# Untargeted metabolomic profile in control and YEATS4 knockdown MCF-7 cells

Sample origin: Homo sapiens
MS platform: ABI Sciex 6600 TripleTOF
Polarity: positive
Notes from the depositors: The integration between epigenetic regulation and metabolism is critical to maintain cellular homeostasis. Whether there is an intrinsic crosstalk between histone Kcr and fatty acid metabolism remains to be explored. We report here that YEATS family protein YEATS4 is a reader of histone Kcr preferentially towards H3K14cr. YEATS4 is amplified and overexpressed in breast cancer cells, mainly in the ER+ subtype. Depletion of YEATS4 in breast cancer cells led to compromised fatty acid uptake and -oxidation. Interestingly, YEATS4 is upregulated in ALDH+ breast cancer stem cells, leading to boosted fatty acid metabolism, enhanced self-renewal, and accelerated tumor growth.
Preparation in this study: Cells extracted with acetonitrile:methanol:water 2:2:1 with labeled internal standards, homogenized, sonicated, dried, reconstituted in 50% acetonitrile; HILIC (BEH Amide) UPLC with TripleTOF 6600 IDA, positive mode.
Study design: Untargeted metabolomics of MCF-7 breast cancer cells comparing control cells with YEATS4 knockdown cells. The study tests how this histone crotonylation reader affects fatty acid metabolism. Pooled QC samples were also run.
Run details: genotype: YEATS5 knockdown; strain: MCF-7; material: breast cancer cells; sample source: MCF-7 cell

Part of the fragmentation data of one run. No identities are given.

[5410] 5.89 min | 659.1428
<peaks>
131.000(20)
136.072(20)
137.987(40)
191.046(40)
244.724(20)
250.105(40)
293.184(20)
299.739(20)
312.063(20)
330.074(100)
345.075(20)
359.106(60)
491.154(80)
513.144(100)
524.080(80)
527.134(40)
648.172(40)
648.329(40)
</peaks>

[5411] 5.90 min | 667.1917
<peaks>
151.866(13)
172.137(13)
185.038(13)
191.041(26)
206.216(13)
235.261(13)
245.191(13)
345.098(26)
359.111(39)
367.070(26)
499.132(100)
513.160(65)
521.134(26)
527.151(26)
531.762(26)
535.141(26)
659.358(26)
667.190(65)
</peaks>

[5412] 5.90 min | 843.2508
<peaks>
161.018(8)
167.817(8)
177.801(8)
181.846(8)
237.881(8)
273.742(8)
297.287(8)
316.883(8)
317.801(8)
348.278(8)
359.090(8)
667.230(16)
675.186(54)
696.220(16)
697.189(49)
711.200(16)
790.431(16)
843.246(100)
</peaks>

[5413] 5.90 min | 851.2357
<peaks>
144.050(33)
148.030(33)
159.096(33)
289.975(67)
515.168(67)
527.154(67)
528.171(67)
529.117(67)
599.423(67)
675.193(67)
681.214(67)
683.221(67)
705.149(100)
789.412(100)
791.435(67)
843.234(67)
843.373(67)
851.235(100)
</peaks>

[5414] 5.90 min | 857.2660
<peaks>
155.120(5)
191.044(10)
196.089(5)
248.860(5)
316.980(5)
361.063(5)
513.163(10)
521.134(15)
527.176(10)
543.139(15)
604.174(10)
681.221(10)
689.200(66)
711.185(66)
789.392(10)
849.268(10)
851.440(10)
857.269(100)
</peaks>

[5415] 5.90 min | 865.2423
<peaks>
207.020(31)
361.069(31)
375.078(47)
513.170(31)
527.160(62)
528.171(47)
529.182(47)
543.142(78)
681.210(47)
695.220(31)
697.207(62)
711.204(47)
718.218(31)
719.217(100)
789.396(31)
805.421(31)
857.142(31)
857.265(31)
</peaks>

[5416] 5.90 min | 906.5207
<peaks>
191.046(1)
214.042(1)
255.804(1)
257.752(1)
294.251(1)
298.295(1)
302.341(1)
349.966(1)
355.085(2)
527.176(2)
528.180(2)
695.220(2)
697.218(2)
709.278(2)
833.221(2)
865.258(2)
898.549(2)
906.524(100)
</peaks>

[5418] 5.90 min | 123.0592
<peaks>
40.018(5)
41.028(26)
42.036(96)
42.907(4)
43.047(4)
46.979(5)
49.027(4)
51.009(4)
53.043(15)
56.029(4)
72.938(5)
77.030(5)
78.038(27)
80.052(100)
82.057(10)
106.030(5)
121.058(5)
123.062(10)
</peaks>

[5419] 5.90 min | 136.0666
<peaks>
40.022(11)
41.028(11)
45.907(11)
53.037(11)
55.021(11)
56.028(11)
65.013(11)
67.026(23)
77.045(34)
78.033(11)
79.056(11)
82.045(11)
91.056(23)
92.025(57)
94.042(34)
109.011(23)
119.041(100)
136.065(74)
</peaks>

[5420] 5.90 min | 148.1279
<peaks>
41.040(4)
42.043(5)
56.052(10)
57.053(13)
74.007(8)
84.047(35)
85.050(100)
</peaks>

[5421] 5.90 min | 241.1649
<peaks>
58.066(14)
70.068(3)
84.082(11)
85.047(1)
98.101(2)
98.979(2)
116.073(1)
126.093(1)
128.113(5)
144.107(2)
168.106(2)
196.103(8)
213.165(1)
241.165(100)
</peaks>

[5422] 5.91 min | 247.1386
<peaks>
58.067(5)
72.083(26)
84.046(11)
86.100(14)
98.975(4)
116.077(4)
196.103(13)
241.163(100)
247.140(4)
</peaks>
